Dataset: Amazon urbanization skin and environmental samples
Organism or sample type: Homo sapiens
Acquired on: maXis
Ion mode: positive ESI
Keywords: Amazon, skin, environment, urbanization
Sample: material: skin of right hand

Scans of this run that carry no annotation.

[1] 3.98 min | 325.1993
MZ	height %
325.1960	100
289.2166	73
289.1829	71
127.1116	65
307.2260	64
223.1304	61
273.2383	59
155.1075	57
291.1952	55
199.0838	52
238.1126	52
285.2794	52
323.1461	52
243.1456	51
247.1205	51
279.2189	50
258.1482	50
147.0804	49

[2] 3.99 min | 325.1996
MZ	height %
325.2003	100
323.1812	86
183.0998	72
285.2742	67
179.1047	64
267.2758	64
289.1784	62
135.0770	61
307.1936	59
308.2441	58
231.1773	56
280.1300	56
155.0753	55
309.2080	55
179.0743	54
167.1327	53
309.1704	52
97.0671	44

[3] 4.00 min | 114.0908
MZ	height %
114.0919	100
97.0991	3

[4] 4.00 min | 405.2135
MZ	height %
171.1023	100
387.1991	98
227.1259	95
213.1115	89
245.1357	89
157.0833	88
199.0985	82
359.1218	80
197.1195	74
389.2291	58
177.1269	57
403.2026	57
385.2171	54
231.1155	54
389.2026	54
369.1946	48
167.1063	46
195.1001	45

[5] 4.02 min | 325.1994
MZ	height %
325.1973	100
167.1081	76
285.2756	75
249.1461	69
137.0932	59
189.0917	53
307.2047	48
318.1977	48
91.0565	48
283.2007	45
307.1808	44
261.1836	43
235.1249	43
308.2266	42
303.1586	42
155.0729	41
196.1494	41
241.1577	40

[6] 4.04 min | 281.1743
MZ	height %
263.1622	100
281.1755	84
155.1074	71
147.0779	60
149.0908	58
263.1214	53
133.0948	49
239.1106	48
277.1761	47
245.1566	46
195.1019	45
149.0180	43
215.1141	39
217.1216	39
173.1028	38
124.0815	37
135.0847	37
163.0798	36

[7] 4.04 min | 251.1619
MZ	height %
251.1615	100
233.1170	39
175.1136	28
113.0674	21
220.0968	21
124.0894	20
230.0763	20
147.0828	19
223.0828	19
247.0767	19
210.8895	19
120.0815	18
181.0992	17
219.0980	17
193.1370	17
224.1323	17
160.0613	17
93.0727	16

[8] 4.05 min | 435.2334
MZ	height %
435.2361	100
433.2534	25
433.2183	15
165.0920	14
415.2423	14
417.2664	14
275.1542	13
207.1415	12
377.2014	12
293.1747	12
177.1232	11
317.1379	11
415.2828	11
213.1080	11
300.1715	11
417.2164	11
178.0487	11
353.1946	10

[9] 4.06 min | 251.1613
MZ	height %
251.1612	100
234.0345	12
125.0985	10
138.1332	10
115.1145	10
161.0967	10
149.1296	9
195.2036	9
121.1032	9
221.1095	9
227.0526	9
229.0792	9
230.0793	9
235.1343	9
193.1199	9
147.1177	8
139.1469	8
205.1690	8

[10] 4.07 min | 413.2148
MZ	height %
413.2101	100
377.2311	25
311.2002	25
395.2052	25
125.0591	23
155.1069	22
263.1231	20
377.1912	19
300.1645	18
181.1223	17
358.2415	17
395.2474	17
209.9637	16
411.1982	16
411.2230	16
315.6738	16
125.0963	15
129.1143	15

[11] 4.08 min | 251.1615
MZ	height %
251.1617	100
175.1294	12
151.1125	9
233.1516	9
215.1424	8
199.0725	8
177.0950	8
180.1079	7
233.1990	7
235.1347	7
202.1672	6
171.1012	6
209.1982	6
243.1734	6
125.0934	6
133.0681	6
171.0310	6
165.0904	6

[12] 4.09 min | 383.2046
MZ	height %
99.0432	100
381.2148	89
383.2082	69
381.1974	68
283.1618	62
365.1931	56
251.1528	52
156.0937	50
323.0830	50
363.2497	50
129.0948	47
171.1246	46
209.0976	44
322.1723	42
169.0684	41
172.1064	38
167.0727	37
231.1481	37

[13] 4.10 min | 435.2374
MZ	height %
435.2348	100
433.2162	21
417.2551	17
433.2523	13
163.0419	11
419.2464	10
249.1539	9
183.1034	9
377.2345	8
123.0818	8
277.1629	8
199.1230	8
419.2779	7
388.7345	7
110.0709	7
319.1606	7
112.0592	7
235.0967	7

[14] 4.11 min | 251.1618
MZ	height %
251.1603	100
233.1201	10
123.0825	10
186.1260	7
233.1534	7
120.0924	7
171.1098	7
187.1526	7
241.0884	7
83.0508	7
234.1137	7
135.1124	6
115.0868	6
174.1364	6
227.0527	6
150.1021	6
183.0710	6
103.0752	6

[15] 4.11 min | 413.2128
MZ	height %
413.2138	100
379.2450	19
377.2203	17
393.2501	12
155.1105	12
125.0939	11
207.0981	11
398.2439	10
209.1167	9
395.2406	9
111.0785	9
411.1986	9
227.1266	9
291.1063	8
323.1521	8
133.1011	8
207.0614	8
328.1869	8

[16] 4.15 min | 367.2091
MZ	height %
367.2076	100
365.2283	26
365.1947	26
183.1002	24
309.2079	21
281.2023	20
141.0916	18
175.0742	17
307.1903	17
351.2530	16
123.0891	15
279.1690	14
120.0685	14
95.0859	14
349.6652	14
149.0924	13
360.9070	13
223.1307	13

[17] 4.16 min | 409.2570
MZ	height %
409.2560	100
373.2166	48
165.0930	38
407.2331	37
251.1655	33
407.2013	28
223.1304	27
125.0942	27
393.2189	27
161.0942	27
221.1510	24
375.2503	23
143.1052	22
352.1903	22
283.9762	21
355.2287	21
392.2135	21
169.1305	21

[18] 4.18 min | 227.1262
MZ	height %
227.1253	100
127.1124	22
209.1175	20
193.1190	19
191.1428	19
210.1527	18
109.0969	17
211.1319	16
205.9301	15
200.1062	15
173.1382	14
205.0979	13
133.1037	13
209.1554	13
192.1519	13
152.0524	12
155.1050	12
206.1042	12

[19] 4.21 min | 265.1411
MZ	height %
265.1405	100
123.1180	69
87.0437	41
102.0925	36
127.1093	35
209.1195	29
207.0643	29
225.0946	28
222.1557	27
241.0697	26
99.0442	25
163.0404	25
206.1669	24
121.0638	24
183.0816	23
120.0880	23
249.1443	23
153.0886	22

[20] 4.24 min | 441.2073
MZ	height %
441.2063	100
95.0853	13
379.2054	11
425.2502	10
221.1301	9
183.1021	9
157.0858	9
425.2113	8
193.1203	8
439.2285	7
125.0637	7
267.1596	7
422.2557	7
425.3047	7
422.8115	7
321.1475	7
197.0762	7
394.2650	7

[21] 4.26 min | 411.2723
MZ	height %
121.1010	100
409.2469	97
391.2435	78
393.2625	66
143.1059	65
250.1948	65
95.0483	64
227.1214	63
377.2348	63
127.0745	59
395.2498	58
213.1089	57
291.1943	57
223.1263	55
209.1147	55
363.2132	52
292.1518	51
155.0678	51

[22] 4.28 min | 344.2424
MZ	height %
309.2029	100
291.1922	74
119.0835	57
269.2150	56
95.0839	55
240.1594	54
251.2004	51
99.0449	50
109.1003	50
95.0483	46
235.2008	45
172.0998	45
181.1205	44
97.0657	43
308.2212	43
153.1230	43
326.2292	43
329.1505	41

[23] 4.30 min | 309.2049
MZ	height %
309.2007	100
293.2142	77
291.1962	74
293.1907	61
133.1006	52
205.1173	51
275.1990	51
209.1520	42
290.1891	40
171.0984	39
290.2123	35
181.1231	34
95.0850	33
167.0708	28
250.1800	28
209.1147	27
296.0521	26
209.0802	26

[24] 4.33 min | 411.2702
MZ	height %
395.2438	100
409.2513	93
227.1249	82
99.0438	77
409.2134	65
375.2477	61
207.0662	57
357.2487	56
143.1055	53
411.2724	51
247.1391	51
289.1792	51
151.1112	49
249.1510	40
167.0683	38
251.1243	38
392.2530	36
393.2256	35

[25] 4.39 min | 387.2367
MZ	height %
387.2343	100
369.2314	34
171.1011	29
385.2216	28
367.2405	28
385.2507	25
125.0943	24
107.0844	24
99.0798	23
369.2603	21
209.1177	20
293.2126	20
143.1067	19
251.0992	19
147.0813	17
194.1284	17
385.1651	17
229.1507	16

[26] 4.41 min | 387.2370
MZ	height %
202.1069	100
211.1726	86
165.1250	69
150.0926	67
289.1692	63
359.0763	63
322.1747	62
246.1308	58
249.1670	58
368.2465	56
350.2305	55
110.0688	54
267.1681	54
189.1188	53
271.1554	52
275.2070	52
353.2274	52
203.1125	50

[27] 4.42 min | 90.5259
MZ	height %
88.0229	100
79.0243	9

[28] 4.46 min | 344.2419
MZ	height %
326.2307	100
202.1071	97
123.1172	56
251.2014	54
121.0982	48
280.2321	48
195.1399	48
137.0941	46
95.0472	43
247.1644	43
278.0908	43
163.1142	41
210.1454	41
230.1489	40
233.1866	39
123.0776	33
277.0771	32
203.0730	32

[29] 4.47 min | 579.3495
MZ	height %
579.3474	100
577.3347	49
576.3284	20
377.2302	18
561.3253	17
345.2406	16
95.0472	13
349.2002	13
379.2128	12
559.3077	12
263.1307	12
317.1736	11
523.3535	11
387.2038	11
210.1224	10
217.1474	10
265.1366	10
331.2013	10

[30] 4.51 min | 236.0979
MZ	height %
236.1007	100
177.0861	47
219.0980	42
131.0016	38
121.0967	37
171.0361	37
219.1451	37
86.0948	35
209.1062	34
143.1051	33
220.1616	32
171.0997	31
227.0596	31
94.0785	30
152.0524	30
228.0663	29
216.9668	29
182.1253	28

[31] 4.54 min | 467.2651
MZ	height %
253.1081	100
467.2657	72
465.2487	39
254.1050	22
433.2659	21
177.0995	20
170.0487	19
450.2556	18
184.1557	17
143.1067	17
275.1586	17
199.0921	17
231.1088	15
283.0874	15
155.0183	15
449.2834	15
163.1155	15
143.0726	15

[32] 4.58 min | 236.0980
MZ	height %
236.0974	100
227.0590	28
97.0657	25
107.0898	20
177.0948	20
95.0849	19
177.0759	19
215.0791	18
188.0703	17
197.0496	17
123.1156	16
135.1147	16
136.0824	16
195.1009	16
211.1061	16
83.0453	16
131.0030	16
219.1325	16

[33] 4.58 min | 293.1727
MZ	height %
293.1739	100
183.1032	92
165.0955	87
149.0204	85
189.1133	83
121.0967	81
277.2144	74
195.1361	65
236.0952	63
209.1119	58
214.1608	53
93.0717	52
219.1392	51
271.1587	51
163.1167	50
276.1576	50
235.1283	50
242.1050	50

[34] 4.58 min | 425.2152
MZ	height %
425.2151	100
375.2488	27
125.0968	26
237.1064	26
184.1323	19
127.1077	18
295.2012	17
407.2382	17
423.2323	16
139.1094	15
335.1857	15
165.0879	14
319.1648	14
210.1338	14
167.1026	14
183.1378	14
250.1393	14
211.0946	13

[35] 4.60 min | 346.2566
MZ	height %
328.2469	100
211.0586	77
271.2321	75
310.2391	69
95.0863	59
311.2211	59
76.0404	57
125.0954	54
327.2137	50
211.1330	49
309.2015	47
282.2419	45
186.1273	45
293.2110	44
203.0387	44
133.1037	41
196.0370	40
204.0768	40

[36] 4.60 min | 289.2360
MZ	height %
97.1003	100
271.2249	95
235.2061	93
83.0840	78
179.1461	67
270.1401	64
135.1135	63
236.2028	59
272.2286	51
139.0600	51
157.1210	48
123.0857	42
167.0040	42
161.1288	40
173.0152	40
177.0896	40
263.1551	40
193.1673	39

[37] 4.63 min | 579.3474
MZ	height %
579.3482	100
577.3347	80
379.2043	11
461.2458	11
353.2283	10
125.0977	10
184.0701	10
561.3419	10
463.2659	9
235.1276	9
147.0778	8
415.2171	8
363.2169	8
273.1525	8
439.2677	8
323.1707	8
391.2449	8
338.7692	7

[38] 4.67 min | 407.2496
MZ	height %
407.2469	100
405.2240	46
405.2603	45
387.2355	37
139.0478	32
308.1896	31
123.1155	30
125.0948	27
119.0423	27
159.1219	26
249.1478	26
279.1555	26
176.0725	25
266.1987	25
229.1363	24
147.1213	23
352.2610	22
149.0932	21

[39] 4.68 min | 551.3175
MZ	height %
551.3196	100
549.2991	59
549.3709	41
533.3024	19
184.0712	18
249.1455	17
389.2401	15
267.1588	15
535.3105	15
307.1517	15
531.2839	15
125.0933	15
191.1043	15
449.2869	15
237.1484	14
526.9853	14
189.1296	14
229.0791	13

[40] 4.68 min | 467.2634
MZ	height %
467.2610	100
465.2757	93
465.2846	81
465.2407	71
447.2442	60
265.1370	59
123.0406	57
307.2078	55
451.2569	53
325.1969	44
139.0564	43
275.1321	43
304.1461	42
224.1309	41
450.2471	41
233.1564	41
239.1874	41
247.1766	41

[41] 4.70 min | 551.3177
MZ	height %
549.3010	100
551.3172	94
549.3761	55
89.0622	43
255.1032	32
335.1825	31
479.2718	31
491.2641	29
209.1537	28
393.2167	28
407.1990	28
107.0877	27
184.0723	25
517.3021	25
393.2021	24
265.1410	24
535.3156	24
261.0982	23

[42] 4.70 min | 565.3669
MZ	height %
565.3698	100
563.3539	65
93.0707	9
339.0906	9
265.1390	9
221.1242	9
405.2596	9
370.2271	9
135.1146	8
393.2274	8
290.1164	7
545.3304	7
175.1109	7
103.0791	7
129.0849	7
351.1798	7
289.1786	7
153.0886	7

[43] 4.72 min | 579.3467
MZ	height %
577.3289	100
579.3497	99
576.3248	21
351.2019	20
561.3500	19
421.2482	18
563.3561	18
363.2233	18
337.1635	17
279.1592	16
523.3174	15
463.2716	15
207.1316	14
364.2176	14
387.2289	14
521.3052	14
213.1154	13
225.1154	12

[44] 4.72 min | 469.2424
MZ	height %
469.2392	100
467.2560	39
125.0949	31
451.2309	26
217.1599	25
363.1460	19
311.1895	19
451.3683	18
204.1109	18
273.1413	17
255.1064	17
91.0545	16
225.1140	16
287.1508	16
298.1424	16
147.0754	16
453.2305	16
335.2417	15

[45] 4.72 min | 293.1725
MZ	height %
293.1721	100
275.2019	68
123.0427	52
125.0955	48
233.1565	48
150.0998	45
211.0670	43
285.1560	42
177.0883	40
276.2003	36
277.2115	36
226.0679	34
152.0988	33
264.1234	33
173.1334	33
163.1140	32
97.0695	32
208.1067	32

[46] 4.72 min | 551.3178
MZ	height %
551.3199	100
549.3032	83
549.3762	33
181.0803	25
533.3078	25
306.2084	22
531.3486	21
395.1971	21
265.1432	20
125.0925	20
163.1129	18
188.1519	18
234.1317	17
209.1189	17
409.2314	16
370.2920	16
233.1198	15
536.3365	14

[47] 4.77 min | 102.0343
MZ	height %
79.0173	100
88.0239	81
100.0359	51
97.0265	28

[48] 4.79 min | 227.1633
MZ	height %
209.1547	100
199.1734	52
181.1588	52
97.1010	47
192.1243	42
95.0529	39
214.1139	39
125.0978	39
163.1478	39
114.0921	38
167.0400	36
173.1289	36
181.1213	35
217.1219	35
219.1246	34
191.1473	34
99.0659	33
116.0742	33

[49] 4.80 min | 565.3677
MZ	height %
565.3713	100
563.3539	99
251.1229	12
447.2644	11
547.3443	10
550.3178	10
393.1803	10
265.1423	10
219.0979	10
267.1554	10
289.2214	9
562.3469	9
505.3121	9
217.0985	9
291.1342	8
483.8155	8
263.1713	8
375.2015	8

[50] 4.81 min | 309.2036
MZ	height %
309.2023	100
291.1925	42
109.1030	34
293.1730	29
147.1147	26
125.0948	24
273.1829	23
193.1217	23
135.0869	21
127.0779	20
121.1032	19
195.1295	17
244.0546	17
291.1218	16
247.2578	16
190.0767	15
199.1650	15
165.1261	15

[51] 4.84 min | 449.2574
MZ	height %
449.2603	100
447.2692	17
139.0478	15
262.1498	14
430.2281	11
431.2697	11
207.0985	10
261.1462	10
94.0727	9
429.2464	9
121.0397	9
431.2357	9
99.0461	8
339.0830	8
433.3209	8
179.1087	8
107.0885	8
411.2312	8

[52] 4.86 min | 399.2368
MZ	height %
399.2338	100
181.1212	38
171.0989	37
211.1308	35
383.2378	34
209.1185	34
165.0852	30
120.9260	30
353.2130	30
202.1056	29
397.2483	29
115.0376	29
197.0439	27
380.2506	27
227.1283	24
193.1209	23
302.1742	23
328.3343	23

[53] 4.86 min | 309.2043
MZ	height %
309.2026	100
293.2067	47
291.1942	40
278.1565	23
279.1422	22
264.2075	22
97.1048	22
147.0441	21
177.0975	21
194.0913	20
135.0799	19
267.1564	19
148.0874	19
149.0963	19
265.1855	19
249.1390	18
163.0886	18
209.0802	18

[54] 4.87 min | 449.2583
MZ	height %
449.2558	100
447.2671	54
431.2558	53
447.2328	49
209.1255	30
134.0675	30
245.1366	29
337.1702	25
413.2107	23
379.2403	22
339.0793	21
325.2435	21
285.0826	20
285.1518	20
305.1651	20
123.1199	19
262.1595	19
434.2391	19

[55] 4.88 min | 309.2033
MZ	height %
309.2010	100
155.1073	73
273.1824	73
290.1794	68
175.1066	67
275.1986	59
291.1910	59
203.1095	48
291.2336	48
203.1463	46
85.0318	46
174.0811	46
121.1035	44
289.2163	44
249.1559	44
119.0857	43
222.1898	42
293.2844	41

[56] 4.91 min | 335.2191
MZ	height %
335.2164	100
333.2024	21
233.0434	19
119.0836	17
179.0742	15
201.1650	15
299.0839	14
286.1110	13
235.0943	13
255.1320	12
280.2397	12
300.2301	12
127.1161	12
125.1334	11
333.1262	11
249.1247	11
231.0346	11
243.1642	11

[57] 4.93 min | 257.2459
MZ	height %
257.2460	100
129.0692	25
89.0641	24
234.1259	23
150.0780	22
151.1520	22
200.0977	22
235.1070	22
183.0925	21
159.0418	21
204.0884	21
171.0076	20
227.1096	20
210.1569	20
179.1833	20
203.0474	19
181.1180	19
239.1556	19

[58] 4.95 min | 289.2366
MZ	height %
273.1875	100
235.2075	75
241.1178	72
217.1975	68
83.0880	60
220.0643	60
113.0991	54
145.0979	53
139.1117	52
271.1457	52
268.1498	49
203.1097	47
287.2825	47
102.1006	46
265.1582	46
268.2300	46
278.1336	45
169.0555	44

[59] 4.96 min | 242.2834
MZ	height %
242.2833	100
218.1574	13
149.0957	12
167.0812	12
97.0677	10
100.0499	10
148.0367	10
213.1098	10
177.0580	10
192.0610	10
199.1286	9
207.1425	9
99.0798	9
155.1322	9
185.0967	9
232.0770	9
93.0689	9
105.0709	9

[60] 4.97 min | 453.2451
MZ	height %
453.2463	100
451.2719	23
213.1185	10
351.2036	10
163.1099	10
160.1267	9
93.0727	9
223.1302	8
197.1613	8
275.1627	8
390.2057	8
185.0913	8
433.2151	8
259.0241	8
319.1608	8
391.2421	8
127.1146	7
131.0926	7

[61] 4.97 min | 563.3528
MZ	height %
563.3516	100
561.3362	71
333.2049	18
267.1512	15
448.2932	14
227.1238	14
291.1585	12
416.2260	11
415.2348	11
245.1406	10
125.0927	10
349.2014	10
373.2241	10
314.1850	10
371.1469	10
163.0710	10
341.7106	9
560.3215	9

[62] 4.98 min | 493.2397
MZ	height %
493.2393	100
491.2626	30
121.1011	15
107.0885	13
263.1327	13
269.1602	12
477.3293	12
447.2666	12
231.1360	11
153.0887	11
135.1147	11
348.2087	11
476.2896	11
459.3029	10
198.1367	10
490.3270	10
163.1141	10
481.2565	10

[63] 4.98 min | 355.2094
MZ	height %
167.1089	100
353.2365	100
107.0853	56
353.2693	53
353.1880	49
233.0472	46
336.2141	46
163.1471	46
172.1090	45
145.1027	43
125.1006	40
193.1370	40
337.2128	40
127.1138	39
203.1245	38
99.0807	37
113.0632	36
313.1041	35

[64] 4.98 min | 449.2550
MZ	height %
449.2551	100
447.2295	63
447.2741	61
133.0649	53
227.1243	39
415.2406	33
176.1122	31
203.1040	31
297.1324	30
165.0853	30
432.2535	28
414.2483	27
431.2528	27
435.9074	25
143.1060	24
135.0824	23
271.1423	23
281.1589	23

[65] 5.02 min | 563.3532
MZ	height %
563.3552	100
561.3398	65
447.2654	22
333.2015	14
545.3305	13
386.2808	11
560.3342	11
545.3456	11
509.2964	10
547.3533	10
155.1086	10
548.3364	10
455.1309	9
227.1277	8
183.1168	8
163.1117	8
266.2639	8
251.1264	8

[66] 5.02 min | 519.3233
MZ	height %
519.3261	100
517.3114	29
517.2846	25
125.0979	20
107.0867	15
123.1163	15
189.1290	14
223.1335	14
369.1985	14
403.2322	13
461.2555	12
502.3230	11
298.1634	11
172.0805	11
363.1693	10
356.2408	10
345.2000	10
191.1035	9

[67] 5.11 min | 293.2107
MZ	height %
293.2079	100
109.1031	39
211.2041	33
121.1027	31
275.2005	28
147.1164	27
185.0965	27
105.0722	25
163.1100	24
191.1436	22
209.1146	21
81.0768	20
175.1492	20
179.0900	19
283.1891	19
165.0954	19
210.2258	19
233.0227	19

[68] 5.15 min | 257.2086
MZ	height %
133.0632	100
89.0584	82
239.2013	77
248.1213	63
110.1041	60
223.1697	51
183.0627	50
166.0675	49
216.1035	49
239.0489	48
147.0633	47
165.1133	47
220.1850	47
119.0857	46
239.1611	46
93.0691	45
233.0439	45
205.0521	44

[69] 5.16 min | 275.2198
MZ	height %
244.0864	100
211.2030	100
221.1893	99
203.1800	88
133.0650	64
240.1999	50
242.1141	46
137.1326	43
257.1745	40
212.2032	38
105.0704	36
134.0697	36
185.1073	36
235.0942	36
178.0486	36
215.2101	35
83.0833	34
112.9935	34

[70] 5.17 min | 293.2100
MZ	height %
293.2077	100
275.2015	81
151.1109	58
277.2158	48
166.0291	41
93.0710	39
195.1757	38
205.1603	36
147.1357	35
159.1143	35
107.0877	34
117.0750	32
235.1885	32
265.1349	32
274.2115	32
137.0616	32
223.0915	32
221.1330	31

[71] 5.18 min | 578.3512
MZ	height %
543.3149	100
575.3215	89
544.3107	69
355.2093	68
227.1263	62
213.1106	61
195.1013	55
576.3772	53
153.0945	49
191.1087	45
301.1433	45
515.2985	45
401.2157	45
561.3372	45
171.0993	44
209.1548	44
107.0897	43
267.1580	43

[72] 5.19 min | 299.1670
MZ	height %
299.1670	100
91.0533	15
280.2323	14
159.0089	13
107.0491	12
281.1493	11
239.2383	10
185.0233	9
245.1961	8
105.0703	8
135.0867	8
281.2584	7
131.0915	7
185.0504	7
210.2198	7
85.1009	7
119.0834	7
193.1201	7

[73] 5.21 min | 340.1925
MZ	height %
299.1667	100
317.1775	53
300.1705	15
318.1810	10
245.2004	10
91.0532	7
301.1630	6
159.0131	6
105.0708	5
119.0877	3
295.2289	3
163.1113	3
279.2315	3
185.0272	3
146.1028	3
183.1378	3
281.1558	2
293.2500	2

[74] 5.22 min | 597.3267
MZ	height %
299.1667	100
317.1777	66
300.1705	24
281.1574	22
245.1999	13
318.1815	12
91.0529	8
159.0100	6
301.1640	6
282.1573	4
595.3094	4
246.2035	4
597.3345	3
157.1067	3
319.1714	3
179.1084	3
225.1599	3
561.3787	3
